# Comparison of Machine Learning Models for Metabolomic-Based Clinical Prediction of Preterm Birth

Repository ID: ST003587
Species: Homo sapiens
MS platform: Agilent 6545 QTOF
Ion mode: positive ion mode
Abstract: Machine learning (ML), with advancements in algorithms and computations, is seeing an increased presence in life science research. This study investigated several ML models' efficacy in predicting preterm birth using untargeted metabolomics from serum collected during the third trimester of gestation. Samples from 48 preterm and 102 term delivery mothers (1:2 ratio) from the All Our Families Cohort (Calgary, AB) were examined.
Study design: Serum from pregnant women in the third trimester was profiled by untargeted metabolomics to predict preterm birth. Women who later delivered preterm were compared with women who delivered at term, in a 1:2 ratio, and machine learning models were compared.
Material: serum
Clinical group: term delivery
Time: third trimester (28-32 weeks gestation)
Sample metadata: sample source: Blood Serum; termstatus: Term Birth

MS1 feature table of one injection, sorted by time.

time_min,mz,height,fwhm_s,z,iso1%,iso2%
4.72,335.135,2.4e3,3,1,24,-
4.72,783.946,1.5e3,9,2,87,-
4.72,564.355,1.3e3,3,1,46,-
4.72,211.131,9.4e2,5,-,-,-
4.72,211.057,8.9e2,4,-,-,-
4.72,213.073,8.3e2,5,-,-,-
4.72,268.151,1.4e3,3,-,-,-
4.72,413.206,1.3e3,6,-,-,-
4.72,622.355,9.9e2,22,-,-,-
4.72,283.114,9.0e2,11,-,-,-
4.73,830.476,1.7e3,13,-,-,-
4.73,587.335,9.7e2,12,1,40,-
4.73,727.411,8.5e2,11,2,69,-
4.73,219.098,2.7e3,3,1,19,-
4.74,405.758,1.4e3,11,-,-,-
4.75,279.095,1.9e3,3,-,-,-
4.75,216.099,1.7e3,3,-,-,-
4.75,774.942,1.4e3,11,2,109,-
4.75,597.765,1.4e3,3,2,61,-
4.75,411.495,9.3e2,3,3,48,-
4.75,452.736,9.2e2,5,2,53,-
4.75,677.398,3.3e3,11,1,45,-
4.75,238.143,1.2e3,3,-,-,-
4.75,608.756,1.2e3,3,2,48,-
4.76,383.130,3.3e3,4,1,17,-
4.76,343.135,9.2e2,3,-,-,-
4.76,838.480,8.4e2,13,2,77,-
4.76,451.216,8.3e2,3,-,-,-
4.76,281.096,7.5e2,7,-,-,-
4.76,323.093,4.4e3,3,-,-,-
4.76,592.345,1.5e3,6,1,37,-
4.76,301.161,8.6e2,10,-,-,-
4.77,253.140,2.3e3,7,1,13,-
4.77,830.977,1.4e3,10,2,80,-
4.77,839.982,1.3e3,10,-,-,-
4.77,525.739,1.0e3,3,2,54,-
4.77,554.249,8.0e2,3,-,-,-
4.77,917.527,7.6e2,15,-,-,-
4.77,126.091,3.7e3,3,-,-,-
4.77,251.174,2.4e3,4,1,18,-
4.77,121.088,1.3e3,3,-,-,-
4.77,642.870,1.0e3,12,2,77,-
4.77,234.115,8.6e2,4,-,-,-
4.77,782.945,7.9e2,13,-,-,-
4.77,495.275,7.5e2,6,-,-,-
4.78,653.333,1.9e3,3,1,35,-
4.78,218.115,9.3e2,3,-,-,-
4.78,726.414,9.2e2,15,2,84,-
4.78,861.493,9.2e2,15,-,-,-
4.78,131.001,8.7e2,4,-,-,-
4.78,338.161,1.5e3,3,2,33,-
4.78,414.235,1.5e3,21,-,-,-
4.78,886.512,1.4e3,13,-,-,-
4.78,201.112,1.1e3,8,-,-,-
4.78,261.066,9.0e2,3,-,-,-
4.78,806.460,7.2e2,18,-,-,-
4.79,255.120,4.4e3,4,1,12,-
4.79,839.481,1.5e3,11,-,-,-
4.79,655.278,1.3e3,4,2,60,-
4.80,391.192,2.0e3,7,-,-,-
4.80,345.150,1.5e3,4,-,-,-
4.80,583.292,1.1e3,3,-,-,-
4.80,132.039,1.0e3,3,-,-,-
4.80,449.838,7.8e2,3,3,82,-
4.80,406.260,7.5e2,12,-,-,-
4.80,306.205,2.5e3,3,1,19,-
4.80,666.270,1.4e3,4,2,64,-
4.80,111.525,1.1e3,3,-,-,-
4.80,227.087,1.0e3,15,-,-,-
4.80,268.190,8.0e2,4,-,-,-
4.80,565.224,7.8e2,4,-,-,-
4.81,435.218,1.5e3,7,2,41,-
4.81,267.156,8.9e2,7,-,-,-
4.81,161.057,1.7e3,3,-,-,-
4.81,127.074,1.5e3,4,-,-,-
4.81,189.050,1.2e3,3,-,-,-
4.81,211.142,1.1e3,4,-,-,-
4.81,886.010,1.1e3,12,-,-,-
4.82,165.088,4.4e3,3,1,11,-
4.82,197.078,2.8e3,4,-,-,-
4.82,895.015,1.3e3,11,2,88,-
4.82,158.117,1.1e3,3,-,-,-
4.82,864.407,1.0e3,4,1,42,-
4.82,942.546,9.3e2,15,-,-,-
4.82,733.423,8.6e2,19,-,-,-
4.82,840.483,7.7e2,12,-,-,-
4.82,791.996,7.4e2,6,-,-,-
4.82,197.115,7.4e2,5,-,-,-
4.82,318.164,4.6e3,3,2,22,-
4.82,215.125,2.2e3,4,-,-,-
4.82,788.465,2.0e3,15,-,-,-
4.82,580.345,1.5e3,5,1,47,24
4.82,951.050,9.9e2,10,-,-,-
4.82,527.817,8.8e2,16,2,79,-
4.83,957.572,2.9e3,17,-,-,-
4.83,122.059,2.9e3,4,-,-,-
4.83,483.275,1.7e3,11,1,27,-
4.83,608.381,9.2e2,3,-,-,-
4.83,538.808,2.0e3,12,-,-,-
4.83,475.324,1.5e3,3,-,-,-
4.83,203.065,1.2e3,7,-,-,-
4.83,698.404,1.0e3,13,2,78,-
4.83,887.013,8.1e2,11,-,-,-
4.83,754.438,7.7e2,13,2,67,-
4.84,95.085,1.7e3,5,-,-,-
4.84,191.067,1.6e3,7,-,-,-
4.84,212.126,1.6e3,8,-,-,-
4.84,123.080,1.5e3,6,-,-,-
4.84,941.544,1.3e3,13,2,89,-
4.84,950.548,1.2e3,12,1,58,-
4.84,455.260,9.6e2,4,-,-,-
4.84,144.549,8.2e2,4,-,-,-
4.84,297.179,1.8e3,4,-,-,-
4.84,224.126,8.4e2,4,-,-,-
4.85,247.054,3.4e3,5,1,13,-
4.85,157.085,2.6e3,5,-,-,-
4.85,847.507,1.7e3,19,-,-,-
4.85,472.283,9.2e2,14,2,54,-
4.85,195.148,7.6e2,3,-,-,-
4.86,317.155,2.3e3,9,-,-,-
4.86,958.574,1.5e3,16,-,-,-
4.86,141.536,1.4e3,4,-,-,-
4.86,97.065,1.4e3,5,-,-,-
4.86,789.463,1.1e3,17,-,-,-
4.86,347.159,9.6e2,3,-,-,-
4.86,753.938,9.2e2,12,-,-,-
4.86,121.022,8.2e2,4,-,-,-
4.86,172.133,2.5e3,7,-,-,-
4.86,137.060,1.8e3,3,-,-,-
4.86,837.482,8.5e2,14,-,-,-
4.87,483.776,9.3e2,12,-,-,-
4.87,352.164,2.7e3,3,-,-,-
4.87,461.292,1.2e3,14,2,63,-
4.87,249.079,1.1e3,3,-,-,-
4.87,997.579,1.1e3,13,1,49,-
4.88,229.104,5.5e3,7,1,10,-
4.88,846.506,4.1e3,17,-,-,-
4.88,372.224,2.1e3,4,1,22,-
4.88,457.232,1.5e3,7,-,-,-
4.88,109.101,1.1e3,9,-,-,-
4.88,263.124,1.0e3,5,-,-,-
4.88,697.360,1.0e3,4,-,-,-
4.88,98.044,7.7e2,4,-,-,-
4.88,360.174,1.9e3,3,2,35,-
4.88,143.070,1.1e3,3,-,-,-
4.88,809.471,8.9e2,13,-,-,-
4.89,997.078,8.6e2,10,1,75,-
4.89,140.107,1.7e3,3,-,-,-
4.89,182.087,1.3e3,10,-,-,-
4.89,703.413,1.2e3,11,1,53,-
4.89,865.505,8.4e2,12,1,39,-
4.90,315.136,1.8e3,4,1,21,-
4.90,539.310,1.6e3,10,-,-,-
4.90,899.533,1.3e3,15,1,62,-
4.90,162.089,9.8e2,3,-,-,-
4.91,254.138,9.2e2,8,-,-,-
4.91,601.350,7.3e2,17,2,71,-
4.91,650.380,1.7e3,15,-,-,-
4.91,865.005,8.3e2,10,-,-,-
4.92,182.190,1.7e3,3,-,-,-
4.92,265.140,1.6e3,5,-,-,-
4.92,483.289,1.6e3,3,1,31,-
4.92,594.844,1.3e3,15,2,57,-
4.92,516.826,1.0e3,14,2,69,-
4.92,268.151,5.5e3,3,-,-,-
4.93,217.154,5.1e3,3,1,15,-
4.93,340.177,4.9e3,3,2,37,-
4.93,199.094,3.6e3,3,-,-,-
4.93,657.367,2.6e3,3,1,32,-
4.93,329.185,1.0e3,3,-,-,-
4.93,486.189,8.0e2,3,2,55,-
4.93,297.093,7.8e2,4,-,-,-
4.93,337.699,7.3e2,4,-,-,-
4.93,594.343,2.1e3,16,-,-,-
4.93,345.187,8.5e2,7,-,-,-
4.93,383.195,8.5e2,4,-,-,-
4.94,649.876,2.2e3,14,-,-,-
4.94,572.359,1.0e3,13,-,-,-
4.94,706.414,8.6e2,16,-,-,-
4.94,132.080,8.4e2,3,-,-,-
4.95,479.245,1.7e3,5,2,47,-
4.96,140.094,2.2e3,3,-,-,-
4.96,178.086,1.3e3,4,-,-,-
4.96,238.143,8.0e2,4,-,-,-
4.96,414.200,8.0e2,4,-,-,-
4.96,920.538,7.4e2,11,2,104,-
4.96,279.181,2.9e3,3,1,20,-
4.97,465.265,3.5e3,6,1,21,-
4.97,109.064,2.4e3,4,-,-,-
4.97,169.086,1.9e3,4,-,-,-
4.97,183.101,1.5e3,4,-,-,-
4.97,136.075,1.2e3,4,-,-,-
4.97,263.124,2.0e3,4,-,-,-
4.98,636.370,9.3e2,19,-,-,-
4.98,566.330,7.6e2,4,-,-,-
4.98,742.301,7.4e2,3,-,-,-
4.98,382.187,1.6e3,4,2,34,-
4.98,213.146,1.2e3,3,-,-,-
4.98,165.089,1.2e3,8,-,-,-
4.99,211.130,1.5e3,4,-,-,-
4.99,817.482,1.2e3,14,-,-,-
4.99,814.481,8.2e2,13,-,-,-
4.99,281.098,8.0e2,9,-,-,-
4.99,179.064,3.9e3,4,-,-,-
4.99,337.109,2.0e3,3,-,-,-
5.00,196.094,1.5e3,4,-,-,-
5.01,231.122,2.4e3,3,-,-,-
5.01,760.945,2.2e3,13,2,92,-
5.01,705.412,2.1e3,14,2,81,-
5.01,164.557,1.4e3,3,-,-,-
5.01,501.258,1.2e3,7,-,-,-
5.01,213.110,1.0e3,5,-,-,-
5.01,207.098,5.0e3,6,-,-,-
5.01,372.224,1.4e3,3,-,-,-
5.01,928.549,1.1e3,15,-,-,-
5.01,712.418,7.7e2,16,-,-,-
5.02,362.190,4.5e3,4,2,27,-
5.02,175.073,2.2e3,3,-,-,-
5.02,359.712,1.2e3,3,2,31,-
5.02,701.392,1.1e3,4,1,50,-
5.02,691.412,8.1e2,20,-,-,-
5.02,351.199,7.6e2,4,-,-,-
5.03,816.480,2.3e3,13,2,81,-
5.04,361.182,2.3e3,9,-,-,-
5.04,279.119,1.9e3,5,-,-,-
5.04,221.078,1.1e3,9,-,-,-
5.04,761.947,9.6e2,13,-,-,-
5.04,747.438,7.5e2,21,-,-,-
5.05,111.080,5.0e3,4,-,-,-
5.05,153.090,2.6e3,4,1,10,-
5.05,114.091,2.3e3,3,-,-,-
5.05,872.012,1.7e3,14,2,120,-
5.05,171.102,1.2e3,8,-,-,-
5.05,181.083,2.9e3,3,-,-,-
5.05,210.110,1.9e3,4,-,-,-
5.05,927.548,1.9e3,13,2,94,-
5.05,95.085,9.4e2,4,-,-,-
5.05,257.099,8.4e2,4,-,-,-
5.06,404.201,1.3e3,3,2,32,-
5.07,983.080,1.3e3,13,2,132,-
5.07,873.015,9.5e2,14,-,-,-
5.07,199.094,5.3e3,3,1,8,-
5.07,386.273,7.6e2,7,-,-,-
5.08,221.114,4.9e3,5,1,12,-
5.08,401.176,1.8e3,4,-,-,-
5.08,244.107,1.3e3,3,-,-,-
5.08,523.271,1.2e3,7,2,53,-
5.08,188.070,8.7e2,4,-,-,-
5.08,392.232,1.8e3,8,1,18,-
5.08,252.188,1.0e3,6,-,-,-
5.08,257.171,8.7e2,3,-,-,-
5.09,359.166,1.1e3,6,-,-,-
5.09,177.088,3.7e3,4,1,12,-
5.09,104.044,2.1e3,7,-,-,-
5.09,317.156,2.0e3,3,1,17,-
5.09,509.291,1.8e3,6,1,27,-
5.09,83.085,9.0e2,6,-,-,-
5.10,124.557,3.0e3,7,-,-,-
5.10,212.059,2.3e3,6,-,-,-
5.10,167.593,7.4e2,5,-,-,-
5.10,208.619,7.3e2,5,-,-,-
5.10,145.070,4.4e3,7,-,-,-
5.10,259.151,8.6e2,4,-,-,-
5.10,279.083,8.0e2,4,-,-,-
5.10,745.419,7.4e2,3,1,50,-
5.11,384.203,3.1e3,4,2,35,-
5.11,381.725,7.4e2,3,2,45,-
5.12,167.106,1.3e3,4,-,-,-
5.12,984.083,8.9e2,14,-,-,-
5.12,125.096,8.6e2,9,-,-,-
5.12,287.146,4.5e3,8,1,13,-
5.12,150.089,2.3e3,12,-,-,-
5.12,213.146,1.5e3,4,-,-,-
5.13,207.062,2.3e3,3,-,-,-
5.13,145.571,8.1e2,5,-,-,-
5.13,228.120,1.1e3,3,-,-,-
5.14,483.293,1.2e3,3,1,27,-
5.14,426.213,7.9e2,4,2,37,-
5.14,545.284,1.2e3,5,2,46,-
5.15,353.104,1.4e3,3,-,-,-
5.15,594.360,9.6e2,3,1,44,-
5.15,233.114,9.0e2,8,-,-,-
5.16,167.070,8.4e2,4,-,-,-
5.17,232.985,2.9e3,7,1,11,-
5.17,267.994,1.1e3,7,-,-,-
5.17,157.133,5.4e3,3,1,9,-
5.17,179.115,7.3e2,4,-,-,-
5.17,143.036,7.2e2,3,-,-,-
5.18,406.215,3.2e3,3,2,31,-
5.18,307.150,8.6e2,7,-,-,-
5.18,163.549,8.4e2,4,-,-,-
5.19,291.111,4.6e3,11,-,-,-
5.19,403.739,8.1e2,3,2,34,-
5.19,313.125,2.5e3,4,-,-,-
5.20,240.120,4.9e3,4,-,-,-
5.20,164.104,3.8e3,3,-,-,-
5.20,187.084,2.9e3,3,-,-,-
5.20,267.156,3.2e3,4,-,-,-
5.20,224.125,2.8e3,3,-,-,-
5.20,165.102,2.4e3,3,-,-,-
5.20,249.078,1.9e3,3,-,-,-
5.20,131.085,1.6e3,4,-,-,-
5.20,553.317,1.1e3,5,1,27,-
5.20,222.110,8.4e2,4,-,-,-
5.21,188.083,1.8e3,3,-,-,-
5.21,567.297,1.2e3,6,2,55,-
5.21,405.208,2.1e3,8,-,-,-
5.22,263.124,1.6e3,4,-,-,-
5.22,194.117,1.1e3,4,-,-,-
5.23,167.106,1.9e3,4,-,-,-
5.23,249.132,1.1e3,3,-,-,-
5.23,107.512,1.1e3,3,-,-,-
5.23,135.044,1.2e3,4,-,-,-
5.24,123.057,2.9e3,10,-,-,-
5.24,208.130,2.0e3,4,-,-,-
5.24,148.543,8.5e2,4,-,-,-
5.25,255.120,6.0e3,4,1,12,-
5.25,217.106,4.8e3,3,1,12,-
5.25,316.172,1.9e3,5,-,-,-
5.25,403.192,1.6e3,3,1,21,-
5.25,173.080,1.2e3,4,-,-,-
5.25,131.107,7.2e2,9,-,-,-
5.25,207.158,4.2e3,9,1,12,-
5.26,243.119,4.8e3,5,1,11,-
5.26,130.123,3.1e3,3,-,-,-
5.26,428.229,1.6e3,3,2,42,-
5.26,728.748,1.4e3,4,2,77,-
5.26,731.757,1.3e3,4,2,74,-
5.26,312.143,1.3e3,4,-,-,-
5.26,283.114,2.6e3,5,-,-,-
5.26,589.310,8.5e2,6,2,73,-
5.27,725.742,8.6e2,4,2,69,-
5.27,739.739,8.0e2,5,2,77,-
5.27,736.732,7.3e2,5,1,45,-
5.28,386.240,1.4e3,5,-,-,-
5.29,321.130,3.8e3,6,1,16,-
5.29,383.202,1.8e3,5,1,23,-
5.29,497.308,8.2e2,7,-,-,-
5.30,353.119,4.3e3,3,1,13,-
5.30,295.150,2.7e3,13,1,18,-
5.30,227.089,1.9e3,4,-,-,-
5.30,305.135,1.2e3,16,1,22,-
5.30,210.146,8.3e2,4,-,-,-
5.31,337.124,9.8e2,3,-,-,-
5.31,611.322,8.7e2,5,2,58,-
5.31,429.171,2.6e3,7,1,18,-
5.31,225.146,7.3e2,6,-,-,-
5.32,237.109,4.0e3,6,1,11,-
5.33,287.124,2.0e3,3,1,31,-
5.33,327.140,2.0e3,4,1,16,-
5.33,450.241,1.8e3,3,2,45,-
5.34,186.148,1.3e3,4,-,-,-
5.34,223.093,5.6e3,8,1,10,-
5.35,231.023,2.4e3,3,-,-,-
5.35,449.233,1.7e3,7,-,-,-
5.35,236.125,1.1e3,4,-,-,-
5.35,197.078,1.8e3,3,-,-,-
5.36,265.103,1.5e3,6,-,-,-
5.36,245.114,5.1e3,3,1,13,-
5.36,171.049,1.2e3,3,-,-,-
5.38,293.135,2.3e3,9,1,19,-
5.38,275.088,8.0e2,5,-,-,-
5.38,243.120,3.7e3,3,1,10,-
5.38,209.048,1.7e3,10,-,-,-
5.38,362.222,1.6e3,9,-,-,-
5.38,272.148,1.1e3,4,-,-,-
5.39,153.090,1.7e3,11,-,-,-
5.39,167.038,9.3e2,9,-,-,-
5.39,208.169,8.2e2,3,-,-,-
5.39,447.218,2.0e3,3,1,21,-
5.40,194.086,2.6e3,12,-,-,-
5.40,215.065,4.0e3,10,1,12,-
5.40,472.255,1.2e3,3,2,42,-
5.40,174.185,9.9e2,4,-,-,-
5.41,223.130,3.4e3,3,1,13,-
5.41,277.140,1.6e3,4,1,16,-
5.41,263.147,1.5e3,4,1,22,-
5.41,113.059,1.1e3,4,-,-,-
5.41,197.117,2.8e3,3,1,10,-
5.41,280.175,1.3e3,3,1,24,-
5.41,112.084,9.1e2,9,-,-,-
5.41,151.052,7.5e2,4,-,-,-
5.42,331.171,1.4e3,12,-,-,-
5.43,630.740,1.0e3,4,2,70,-
5.44,638.723,2.3e3,3,2,72,-
5.44,619.749,2.0e3,3,2,62,-
5.44,286.200,1.3e3,3,-,-,-
5.44,523.307,3.8e3,7,1,21,-
5.44,369.150,7.9e2,3,-,-,-
5.45,163.133,5.2e3,3,1,9,-
5.45,247.090,1.6e3,5,-,-,-
5.45,107.070,9.7e2,3,-,-,-
5.45,145.017,7.6e2,3,-,-,-
5.45,101.043,9.5e2,4,-,-,-
5.46,221.078,1.7e3,5,-,-,-
5.46,494.267,1.1e3,3,2,45,-
5.47,223.169,2.1e3,4,-,-,-
5.47,493.259,1.1e3,7,-,-,-
5.47,324.170,8.2e2,3,-,-,-
5.47,313.124,7.8e2,4,-,-,-
